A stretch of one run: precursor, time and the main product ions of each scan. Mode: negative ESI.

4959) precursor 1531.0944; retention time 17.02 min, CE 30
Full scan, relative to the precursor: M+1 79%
m/z 281.2487   100, 255.2341   34, 747.5198   27, 91.8050   13, 91.8109   7, 376.7265   4, 721.2839   4, 494.7137   4, 392.3460   4, 152.9973   4

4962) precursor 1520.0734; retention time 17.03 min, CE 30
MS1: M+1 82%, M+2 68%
m/z 255.2328   100, 762.5060   60, 91.8087   54, 327.2324   53, 1282.2468   19, 283.2421   17, 309.2980   16, 392.3271   14, 185.1599   14, 72.9907   12

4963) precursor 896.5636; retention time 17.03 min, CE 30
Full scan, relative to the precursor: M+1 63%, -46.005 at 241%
m/z 112.9856   100, 562.5915   6, 166.9787   4, 140.0459   4, 204.8538   4, 120.8964   4

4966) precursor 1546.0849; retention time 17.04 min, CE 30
m/z 281.2487   100, 327.2326   75, 283.2442   27, 789.5182   26, 788.5177   26, 91.8088   23, 282.2525   21, 140.0122   19, 328.2379   10, 1161.8500   8

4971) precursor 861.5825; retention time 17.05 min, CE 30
m/z 283.2643   100, 279.2329   90, 241.0118   54, 78.9589   26, 152.9958   22, 223.0011   13, 419.2559   10, 581.3083   10, 96.9697   7, 259.0219   7

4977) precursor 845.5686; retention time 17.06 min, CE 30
m/z 61.9880   100, 88.0038   9, 281.2484   8, 561.5299   6, 832.4668   5, 408.0164   5, 417.0221   4, 96.9603   4, 159.9453   4

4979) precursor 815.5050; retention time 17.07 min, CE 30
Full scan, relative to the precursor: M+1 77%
m/z 281.2487   100, 255.2323   37, 747.5186   37, 307.2646   26, 327.2330   19, 308.2675   17, 152.9958   12, 78.9591   7, 140.0116   7, 283.2419   6

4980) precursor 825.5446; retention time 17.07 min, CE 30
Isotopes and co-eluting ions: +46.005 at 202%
m/z 303.2330   100, 255.2332   67, 283.2657   53, 152.9955   35, 78.9590   33, 724.4930   29, 284.2674   27, 766.5334   25, 420.2582   9, 327.2342   7

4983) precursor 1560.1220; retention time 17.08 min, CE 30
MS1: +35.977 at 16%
m/z 279.2328   100, 255.2329   39, 742.5394   33, 283.2649   8, 152.9960   3, 280.2355   3, 168.0442   3, 91.8053   3, 78.9590   2

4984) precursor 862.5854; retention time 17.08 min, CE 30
m/z 283.2643   100, 279.2329   92, 241.0119   66, 284.2679   63, 280.2362   56, 78.9590   40, 152.9957   36, 223.0014   20, 242.0157   12, 96.9695   12

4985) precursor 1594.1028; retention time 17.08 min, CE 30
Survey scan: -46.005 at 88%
m/z 283.2643   100, 152.9960   48, 91.8078   33, 78.9589   21, 284.2663   9, 303.2322   9, 419.2573   8, 724.4965   7, 1457.6697   6, 246.9174   6

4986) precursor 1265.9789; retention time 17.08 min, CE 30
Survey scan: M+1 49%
m/z 938.1432   100, 106.7241   90, 556.3921   86, 383.1031   86, 151.6131   79, 64.6079   79, 155.5790   77, 79.8236   75, 76.2843   74, 117.5839   66

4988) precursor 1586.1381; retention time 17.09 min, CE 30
m/z 279.2328   100, 281.2490   46, 255.2330   29, 280.2363   26, 768.5573   13, 282.2517   13, 742.5459   11, 743.5441   10, 769.5591   9, 256.2361   6

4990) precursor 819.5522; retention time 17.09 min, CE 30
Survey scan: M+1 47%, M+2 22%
m/z 61.9881   100, 281.2487   72, 279.2329   66, 282.2522   42, 280.2364   32, 769.5701   27, 716.8069   4, 367.9237   4, 650.3585   3, 375.8066   3

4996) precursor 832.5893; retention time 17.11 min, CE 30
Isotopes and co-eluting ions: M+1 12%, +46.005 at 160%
m/z 281.2430   100, 282.2520   93, 283.2576   91, 280.2366   75, 152.9955   51, 772.5645   49, 279.2333   40, 78.9589   12, 284.2569   11, 824.1431   10

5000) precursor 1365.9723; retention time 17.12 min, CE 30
m/z 732.7469   100, 267.8585   93, 241.7896   86, 126.9903   84, 61.9949   81

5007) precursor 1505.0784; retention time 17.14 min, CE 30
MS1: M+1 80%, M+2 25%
m/z 281.2485   100, 255.2330   33, 747.5177   31, 91.8095   7, 275.3048   5, 152.9961   5, 1107.4148   4, 492.7885   4, 475.5625   4, 239.5588   4

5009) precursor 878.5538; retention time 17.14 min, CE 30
m/z 303.2328   100, 281.2492   69, 329.2482   64, 307.2653   60, 818.5673   45, 327.2335   23, 78.9593   17, 255.2337   13, 152.9962   9, 878.5474   8

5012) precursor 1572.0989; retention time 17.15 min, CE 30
m/z 281.2489   100, 327.2325   71, 91.8071   67, 788.5198   65, 381.4514   17, 528.1649   16, 541.9391   16, 739.5507   16, 350.4828   15, 283.2419   15

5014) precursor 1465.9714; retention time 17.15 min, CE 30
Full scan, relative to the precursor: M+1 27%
m/z 676.0746   100, 237.1942   96, 993.0399   94, 237.1707   92, 148.9888   88, 118.1316   82, 96.0477   77, 65.0753   71

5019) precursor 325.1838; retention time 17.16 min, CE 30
m/z 325.1842   100, 183.0122   3, 281.1850   2, 277.8598   2, 63.9578   2, 90.8949   2

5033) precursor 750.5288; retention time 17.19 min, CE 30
m/z 690.5635   100, 168.0430   86, 78.9590   77, 689.5599   24, 282.2518   21, 281.2483   17, 283.2544   13, 750.5316   12, 255.2328   12, 169.0461   8

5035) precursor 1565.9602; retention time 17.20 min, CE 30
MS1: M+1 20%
m/z 398.3903   100, 790.3494   98, 113.9964   83, 295.9636   82, 190.4299   80, 1502.8402   79, 1539.1785   79, 732.2853   78, 172.7432   75, 96.8859   75

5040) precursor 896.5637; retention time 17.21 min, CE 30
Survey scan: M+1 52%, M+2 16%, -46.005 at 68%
m/z 112.9856   100, 283.2646   3, 61.9878   3, 281.2467   2, 343.6833   2, 539.4274   2, 153.0473   2, 170.0970   2, 105.9892   2, 458.7614   2

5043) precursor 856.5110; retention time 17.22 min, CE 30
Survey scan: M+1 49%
m/z 307.2638   100, 308.2687   82, 281.2493   57, 279.2337   43, 327.2327   34, 280.2363   34, 795.5609   24, 283.2402   13, 796.5739   13, 309.2709   11

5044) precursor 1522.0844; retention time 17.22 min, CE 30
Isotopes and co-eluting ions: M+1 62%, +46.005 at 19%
m/z 303.2327   100, 255.2329   55, 91.8101   18, 738.5064   17, 658.9957   14, 91.8051   13, 602.4714   13, 1406.5195   12, 259.2420   11, 502.9398   11

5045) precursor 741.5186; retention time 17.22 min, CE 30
m/z 304.2361   100, 305.2389   63, 303.2322   63, 256.2355   62, 255.2323   48, 257.2382   23, 78.9589   19, 306.2410   18, 741.5231   16, 578.8254   11

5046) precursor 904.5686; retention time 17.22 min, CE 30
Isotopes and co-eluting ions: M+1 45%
m/z 112.9856   100, 279.2331   10, 307.2625   10, 763.2805   10, 610.4590   9, 108.1488   9, 96.9699   9, 214.8569   9, 101.1359   8, 74.0938   7

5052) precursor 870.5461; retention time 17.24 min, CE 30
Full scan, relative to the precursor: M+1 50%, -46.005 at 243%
m/z 112.9855   100, 61.9879   15, 117.9252   4, 113.9010   4, 274.7055   4, 174.0657   4

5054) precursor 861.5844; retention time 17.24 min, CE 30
m/z 283.2644   100, 279.2328   97, 241.0117   53, 78.9589   29, 152.9956   23, 223.0013   14, 419.2570   11, 581.3103   9, 96.9695   7, 327.2346   6

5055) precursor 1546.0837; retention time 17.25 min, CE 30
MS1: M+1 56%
m/z 91.8090   100, 281.2482   56, 255.2328   52, 303.2332   47, 973.3007   18, 382.5677   16, 140.0118   16, 1365.8588   16, 782.5551   15, 547.6216   14

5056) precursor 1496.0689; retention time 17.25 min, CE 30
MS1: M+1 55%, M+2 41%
m/z 303.2337   100, 255.2315   81, 738.5046   38, 1485.8518   15, 841.6948   14, 1275.7521   14, 470.6740   13, 1307.0328   13, 150.0329   11, 75.0199   11

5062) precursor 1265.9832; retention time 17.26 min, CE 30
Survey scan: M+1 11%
m/z 873.6431   100, 179.1309   90, 363.9948   86, 241.9336   84, 578.6577   83

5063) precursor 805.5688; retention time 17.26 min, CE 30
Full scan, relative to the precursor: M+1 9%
m/z 280.2365   100, 279.2321   76, 255.2331   66, 281.2392   61, 256.2364   57, 745.5522   47, 303.2327   39, 257.2391   24, 738.5093   15, 288.2075   9

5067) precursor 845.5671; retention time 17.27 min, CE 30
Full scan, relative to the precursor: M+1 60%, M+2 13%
m/z 61.9881   100, 745.1620   13, 258.9546   11, 702.3723   10, 555.4571   10, 251.0491   9, 113.1515   8, 98.0743   8

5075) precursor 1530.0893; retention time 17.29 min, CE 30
m/z 303.2328   100, 255.2323   75, 91.8052   18, 739.5101   16, 738.5048   14, 304.2368   14, 307.2656   13, 256.2360   13, 1211.8899   11, 1193.5289   9

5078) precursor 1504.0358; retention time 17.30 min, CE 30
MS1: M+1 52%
m/z 303.2330   100, 255.2323   43, 281.2477   32, 91.8099   16, 764.5154   14, 369.2719   10, 91.8048   10, 820.3207   9, 1284.0435   9, 526.9910   9

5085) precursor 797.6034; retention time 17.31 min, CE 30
m/z 288.2924   100, 303.2328   72, 283.2646   56, 241.2177   31, 737.5846   24, 152.9962   11, 78.9590   8, 259.2442   4, 171.0066   3, 511.3059   3

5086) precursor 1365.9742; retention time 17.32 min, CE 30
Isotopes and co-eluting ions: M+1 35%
m/z 1208.4619   100, 256.7183   87, 499.0146   80, 193.8284   69, 75.0157   67, 382.6846   66, 397.8287   64, 135.9187   59, 127.1657   57

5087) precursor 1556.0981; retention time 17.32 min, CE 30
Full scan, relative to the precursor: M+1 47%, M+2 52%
m/z 303.2332   100, 91.8078   82, 281.2487   79, 764.5189   44, 255.2317   39, 304.2346   12, 580.9354   11, 138.4571   10, 90.7038   10, 90.8808   10

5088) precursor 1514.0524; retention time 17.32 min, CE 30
m/z 307.2650   100, 91.8093   84, 255.2331   41, 773.5247   23, 308.2685   22, 882.8658   14, 1055.4476   14, 790.0485   14, 785.1772   13, 152.9963   13

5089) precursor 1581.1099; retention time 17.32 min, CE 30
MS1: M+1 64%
m/z 307.2637   100, 255.2321   38, 91.8073   38, 773.5321   17, 281.2484   12, 557.2482   10, 1352.3217   10, 457.7187   9, 301.4818   9, 262.3622   8

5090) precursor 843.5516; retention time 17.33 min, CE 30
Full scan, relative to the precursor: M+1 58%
m/z 255.2336   100, 329.2486   88, 793.5551   78, 330.2541   31, 61.9878   30, 256.2361   24, 533.2492   22, 728.8155   18, 151.0206   17, 92.9320   16

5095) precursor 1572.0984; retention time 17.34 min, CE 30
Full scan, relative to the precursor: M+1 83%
m/z 303.2326   100, 281.2486   71, 764.5256   42, 255.2326   25, 91.8072   18, 329.2479   17, 140.0121   6, 478.2944   5, 259.2428   5, 78.9590   4

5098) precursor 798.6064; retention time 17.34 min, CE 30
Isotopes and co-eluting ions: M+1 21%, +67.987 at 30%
m/z 288.2924   100, 289.2963   60, 738.5876   38, 241.2170   36, 242.2202   21, 303.2339   15, 283.2643   11, 304.2370   10, 284.2687   9, 78.9589   4

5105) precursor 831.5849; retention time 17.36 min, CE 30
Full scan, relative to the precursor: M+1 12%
m/z 281.2492   100, 303.2328   77, 255.2332   58, 306.2528   52, 307.2556   51, 282.2525   48, 305.2495   41, 280.2361   39, 771.5594   36, 279.2328   36

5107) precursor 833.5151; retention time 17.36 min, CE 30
m/z 303.2327   100, 304.2367   92, 281.2491   91, 765.5267   54, 282.2519   51, 283.2646   43, 152.9960   31, 78.9592   13, 327.2340   10, 140.0117   9

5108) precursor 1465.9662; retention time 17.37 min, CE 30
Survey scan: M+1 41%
m/z 624.8849   100, 349.8531   86, 124.8386   75, 102.0124   75, 68.9891   71

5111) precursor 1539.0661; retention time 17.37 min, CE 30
m/z 307.2641   100, 255.2321   41, 308.2675   30, 773.5315   23, 91.8079   20, 774.5327   10, 152.9960   8, 727.3687   7, 371.5385   6, 177.5405   6

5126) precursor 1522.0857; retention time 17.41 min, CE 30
m/z 303.2332   100, 91.8063   73, 281.2491   45, 765.5224   14, 875.6714   14, 304.2359   13, 598.7656   13, 1353.9222   12, 255.2326   12, 452.1878   11

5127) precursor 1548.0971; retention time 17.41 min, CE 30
m/z 303.2329   100, 281.2481   78, 304.2354   33, 764.5175   28, 765.5194   21, 91.8066   20, 282.2511   11, 255.2314   10, 140.0120   9, 78.9589   7

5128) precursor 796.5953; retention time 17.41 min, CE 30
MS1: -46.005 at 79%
m/z 288.2924   100, 287.2862   70, 241.2170   52, 737.5818   24, 736.5757   18, 168.0436   9, 466.2972   3, 78.9586   3, 224.0692   3, 532.6802   2

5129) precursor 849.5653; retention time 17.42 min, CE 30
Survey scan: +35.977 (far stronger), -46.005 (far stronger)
m/z 297.2790   100, 283.2676   90, 327.2333   86, 152.9958   64, 298.2827   57, 78.9588   46, 789.4954   37, 281.2491   25, 255.2318   18, 303.2338   17

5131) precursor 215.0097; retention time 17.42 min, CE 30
m/z 215.0098   100, 111.0088   3, 144.0089   1, 109.0294   1, 143.0346   1, 150.8984   1, 104.0673   1, 129.0666   1, 83.0140   1, 165.1809   1

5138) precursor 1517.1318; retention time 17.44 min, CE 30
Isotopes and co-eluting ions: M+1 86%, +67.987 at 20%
m/z 303.2322   100, 281.2493   80, 91.8061   33, 764.5286   19, 453.8708   15, 91.8109   14, 116.3579   13, 143.1009   13, 72.6582   12, 63.6833   12

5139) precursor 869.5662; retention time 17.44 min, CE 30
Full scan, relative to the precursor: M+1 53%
m/z 61.9881   100, 147.9792   8, 110.0588   7, 561.8165   7, 98.0204   7, 329.2459   7

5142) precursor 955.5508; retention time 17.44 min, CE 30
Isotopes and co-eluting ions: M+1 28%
m/z 283.2653   100, 305.2486   83, 241.0114   52, 887.5559   27, 354.3486   19, 341.8473   17, 232.9684   16, 238.8649   16, 243.0432   14, 95.9081   13

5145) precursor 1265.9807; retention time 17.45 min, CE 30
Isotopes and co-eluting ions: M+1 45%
m/z 970.2921   100, 457.8605   98, 1105.1796   97, 439.1182   90, 99.0262   80, 70.0877   77, 473.8187   76, 209.9610   67

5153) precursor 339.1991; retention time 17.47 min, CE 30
m/z 339.1996   100, 183.0116   4, 168.2097   3, 248.3112   3, 206.1940   3, 204.2050   3, 227.2627   2, 96.0911   2, 80.9712   2

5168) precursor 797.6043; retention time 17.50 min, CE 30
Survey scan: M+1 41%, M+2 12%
m/z 288.2925   100, 241.2172   36, 737.5839   24, 466.2931   4, 168.0429   4, 224.0696   2, 287.2864   2

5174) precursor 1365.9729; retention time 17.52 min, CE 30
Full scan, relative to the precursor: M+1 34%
m/z 478.1018   100, 271.3013   96, 490.7487   95, 606.1428   92, 153.0702   88, 167.8336   84, 172.1138   70

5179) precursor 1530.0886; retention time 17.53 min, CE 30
m/z 303.2327   100, 281.2494   77, 764.5182   27, 91.8087   24, 765.5227   21, 304.2369   11, 1181.8544   9, 279.2314   8, 282.2525   7, 289.9963   7

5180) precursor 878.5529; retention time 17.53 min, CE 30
m/z 281.2486   100, 329.2485   86, 818.5713   35, 112.9856   31, 285.2590   21, 168.0437   10, 506.3239   8, 224.0696   7, 78.9589   7, 231.2123   5

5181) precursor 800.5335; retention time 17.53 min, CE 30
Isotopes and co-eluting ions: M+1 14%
m/z 303.2331   100, 750.5502   38, 800.5393   24, 288.2932   22, 289.2970   22, 307.2634   17, 308.2665   11, 279.2334   10, 259.2421   9, 464.3127   9

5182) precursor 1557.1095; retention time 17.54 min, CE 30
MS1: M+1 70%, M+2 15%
m/z 281.2492   100, 303.2337   79, 279.2335   52, 91.8061   38, 773.5318   26, 283.2643   25, 764.5236   24, 765.5229   23, 477.9428   20, 599.5295   19

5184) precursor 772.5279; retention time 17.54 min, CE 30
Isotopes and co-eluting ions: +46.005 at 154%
m/z 279.2329   100, 283.2643   41, 152.9959   10, 307.2638   9, 329.2482   5, 171.0060   4, 78.9591   4, 255.2339   4, 460.2831   2

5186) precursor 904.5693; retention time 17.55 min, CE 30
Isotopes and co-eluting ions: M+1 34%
m/z 112.9855   100, 701.4700   8, 78.9588   8, 471.0508   7, 180.7922   6, 292.1246   6, 436.9034   6, 352.2292   6, 298.2860   6

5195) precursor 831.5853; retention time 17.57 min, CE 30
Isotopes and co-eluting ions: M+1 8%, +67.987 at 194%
m/z 306.2521   100, 307.2549   72, 305.2482   67, 281.2455   60, 771.5554   58, 256.2367   56, 282.2525   32, 280.2357   29, 255.2328   27, 279.2325   26

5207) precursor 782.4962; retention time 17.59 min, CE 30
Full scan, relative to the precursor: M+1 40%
m/z 279.2328   100, 255.2327   38, 714.5056   20, 280.2368   4, 140.0121   3, 177.0643   3, 239.1037   3, 103.1139   2

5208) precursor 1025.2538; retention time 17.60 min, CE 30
m/z 165.0409   100, 223.0291   62, 91.0221   55, 149.0092   19, 986.5521   13, 435.8067   10, 217.9547   9, 63.0127   7

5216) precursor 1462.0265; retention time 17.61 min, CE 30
m/z 279.2328   100, 327.2334   41, 255.2327   39, 746.5070   31, 283.2425   15, 714.5046   10, 140.0115   9, 436.2833   8, 321.2127   6, 935.8423   6

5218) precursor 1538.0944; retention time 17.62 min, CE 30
m/z 327.2323   100, 91.8068   89, 436.2842   54, 283.2412   29, 746.5045   29, 279.2329   28, 747.5051   26, 1063.6918   20, 1423.2657   19, 329.2471   18

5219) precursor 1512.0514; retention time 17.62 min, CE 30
m/z 303.2335   100, 327.2325   88, 746.5087   78, 283.2423   49, 436.2802   42, 281.2502   41, 764.5184   19, 1437.3163   17, 140.0119   17, 435.9599   15

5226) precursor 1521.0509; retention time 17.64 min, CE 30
m/z 279.2330   100, 283.2644   41, 773.5247   32, 327.2329   15, 91.8055   13, 1177.3972   10, 1022.6655   9, 1442.9867   8, 956.4028   8, 990.1113   8

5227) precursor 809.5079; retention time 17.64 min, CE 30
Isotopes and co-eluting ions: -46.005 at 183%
m/z 303.2329   100, 327.2333   91, 746.5115   65, 78.9590   28, 436.2829   26, 283.2679   21, 283.2405   17, 61.9880   14, 750.5460   14, 279.2338   14

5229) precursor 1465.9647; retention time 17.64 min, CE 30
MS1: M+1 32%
m/z 427.0161   100, 318.7231   77, 615.0281   74, 744.8277   71, 219.1310   70, 69.0346   63, 217.0414   62, 195.8162   60

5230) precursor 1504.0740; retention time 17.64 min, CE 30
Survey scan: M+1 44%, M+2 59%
m/z 327.2339   100, 746.5120   84, 361.9294   61, 436.2810   56, 928.2886   56, 948.5939   55, 286.9673   52, 1058.0311   51, 343.7294   49, 370.9213   48

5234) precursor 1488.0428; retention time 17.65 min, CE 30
m/z 279.2328   100, 281.2481   50, 327.2324   46, 280.2369   14, 740.5203   10, 741.5211   9, 436.2826   8, 283.2423   8, 1177.7216   8, 747.5196   8

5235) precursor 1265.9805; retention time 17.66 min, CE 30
m/z 616.8715   100, 477.4008   91, 1033.0198   87, 160.2014   78, 164.1728   69

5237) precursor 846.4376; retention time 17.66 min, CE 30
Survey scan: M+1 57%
m/z 78.9590   100, 196.8951   85, 179.8922   75, 502.2021   55, 141.9600   29, 239.2378   28, 375.2305   28, 327.2331   20, 210.0395   19, 155.9657   17

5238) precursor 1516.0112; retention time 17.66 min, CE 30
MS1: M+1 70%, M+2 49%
m/z 91.8087   100, 327.2337   92, 634.3615   65, 279.2336   61, 636.1769   53, 283.2425   53, 979.1517   52, 750.6229   50, 124.8694   49, 357.5002   48

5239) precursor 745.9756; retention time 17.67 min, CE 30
m/z 327.2327   100, 283.2431   59, 436.2829   54, 418.2747   24, 78.9589   24, 140.0117   19, 196.0385   16, 229.1959   12, 239.2375   12, 59.0134   11

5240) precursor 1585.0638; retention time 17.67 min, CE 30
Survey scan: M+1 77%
m/z 283.2640   100, 152.9954   55, 78.9588   33, 419.2563   24, 284.2673   20, 750.5180   14, 91.8078   13, 749.5076   10, 1467.9183   7, 837.5430   7

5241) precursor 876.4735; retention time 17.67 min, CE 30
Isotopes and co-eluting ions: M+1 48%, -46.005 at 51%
m/z 520.2336   100, 164.9273   96, 457.1887   72, 876.4622   65, 283.2655   62, 78.9588   56, 290.2026   50, 312.0261   50, 538.0870   49, 500.4683   48

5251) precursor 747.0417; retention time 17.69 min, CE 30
m/z 327.2326   100, 436.2833   45, 283.2430   44, 78.9588   22, 328.2368   18, 196.0378   18, 140.0117   16, 59.0135   14, 418.2741   13, 239.2384   12

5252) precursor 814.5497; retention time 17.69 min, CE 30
m/z 327.2333   100, 746.5143   76, 283.2403   44, 436.2841   41, 78.9591   26, 152.9955   18, 284.2690   18, 196.0382   15, 140.0114   14, 418.2727   13

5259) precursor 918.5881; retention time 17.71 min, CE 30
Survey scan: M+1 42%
m/z 283.2645   100, 152.9958   33, 419.2552   14, 78.9589   13, 324.0847   5, 327.2323   4, 767.9243   3, 537.9066   3, 153.1540   2

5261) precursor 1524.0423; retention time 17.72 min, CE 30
m/z 327.2330   100, 269.2484   46, 283.2429   36, 91.8058   34, 777.5181   27, 508.7573   26, 266.7643   26, 417.1947   25, 443.4033   24, 91.8105   24

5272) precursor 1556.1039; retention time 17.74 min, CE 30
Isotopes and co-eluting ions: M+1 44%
m/z 327.2325   100, 436.2780   30, 780.0256   28, 140.0115   27, 390.8339   25, 463.6059   23, 260.3741   23, 199.5451   22, 81.4976   20, 120.2224   20

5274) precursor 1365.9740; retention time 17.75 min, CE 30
m/z 581.1960   100, 587.8162   98, 252.2236   97, 1244.3159   87, 151.9560   79, 128.0446   75, 51.9625   65

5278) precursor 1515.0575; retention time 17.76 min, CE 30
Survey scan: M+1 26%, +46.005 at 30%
m/z 279.2333   100, 281.2495   44, 327.2326   33, 280.2356   26, 91.8091   26, 773.5204   24, 740.5214   10, 772.5259   9, 283.2415   8, 318.3687   8

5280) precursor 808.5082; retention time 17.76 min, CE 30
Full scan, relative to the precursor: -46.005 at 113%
m/z 279.2328   100, 281.2488   42, 740.5210   20, 327.2344   8, 279.2606   6, 493.2629   5, 78.9588   4, 150.8621   4, 152.9962   4, 90.0704   4

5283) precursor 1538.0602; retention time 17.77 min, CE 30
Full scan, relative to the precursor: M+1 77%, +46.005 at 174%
m/z 327.2342   100, 91.8099   54, 611.2620   41, 1333.5509   31, 91.8050   31, 117.8134   30, 644.2014   29, 417.5732   28, 85.4808   28, 589.2777   28

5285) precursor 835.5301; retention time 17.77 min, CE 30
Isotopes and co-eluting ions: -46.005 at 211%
m/z 283.2643   100, 152.9958   47, 78.9590   21, 419.2561   21, 749.5122   19, 329.2493   10, 437.2688   10, 327.2328   6, 96.9696   4, 284.2669   4

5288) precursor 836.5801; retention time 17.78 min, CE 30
m/z 283.2642   100, 152.9957   43, 419.2571   22, 749.5129   19, 78.9590   18, 329.2484   12, 437.2670   9, 284.2671   4, 96.9695   4, 465.2397   3

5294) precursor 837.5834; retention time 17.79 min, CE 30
m/z 283.2643   100, 284.2677   57, 152.9957   56, 78.9590   28, 750.5161   21, 419.2568   18, 420.2600   11, 329.2486   10, 330.2526   8, 437.2668   8

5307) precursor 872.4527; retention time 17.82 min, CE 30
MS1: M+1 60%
m/z 78.9590   100, 61.9881   54, 179.8921   50, 196.8943   45, 541.2284   31, 303.2341   31, 528.2176   30, 265.2533   29, 319.8942   26, 405.2754   26

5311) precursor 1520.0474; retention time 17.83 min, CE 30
m/z 327.2331   100, 283.2428   48, 746.5141   35, 772.5292   28, 462.2997   21, 436.2829   21, 140.0114   17, 78.9590   13, 196.0384   11, 59.0134   11

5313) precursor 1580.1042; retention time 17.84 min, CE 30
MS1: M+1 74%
m/z 327.2326   100, 746.5176   89, 436.2838   72, 283.2432   55, 418.2752   18, 91.8062   14, 1171.1941   14, 204.7144   13, 176.9027   12, 196.0366   12

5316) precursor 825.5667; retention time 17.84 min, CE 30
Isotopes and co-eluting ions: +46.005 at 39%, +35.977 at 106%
m/z 303.2329   100, 283.2643   81, 765.5031   35, 152.9958   12, 78.9590   10, 255.2334   9, 753.1040   9, 350.9496   8, 325.1171   8, 259.2433   8

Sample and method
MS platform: Thermo Q Exactive Orbitrap
Study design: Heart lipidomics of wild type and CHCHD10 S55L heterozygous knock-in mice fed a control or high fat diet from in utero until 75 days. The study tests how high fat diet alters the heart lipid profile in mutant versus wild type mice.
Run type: pooled QC
Method: negative mode
Sample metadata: material: Heart; sample source: Heart; genotype: WT
Title: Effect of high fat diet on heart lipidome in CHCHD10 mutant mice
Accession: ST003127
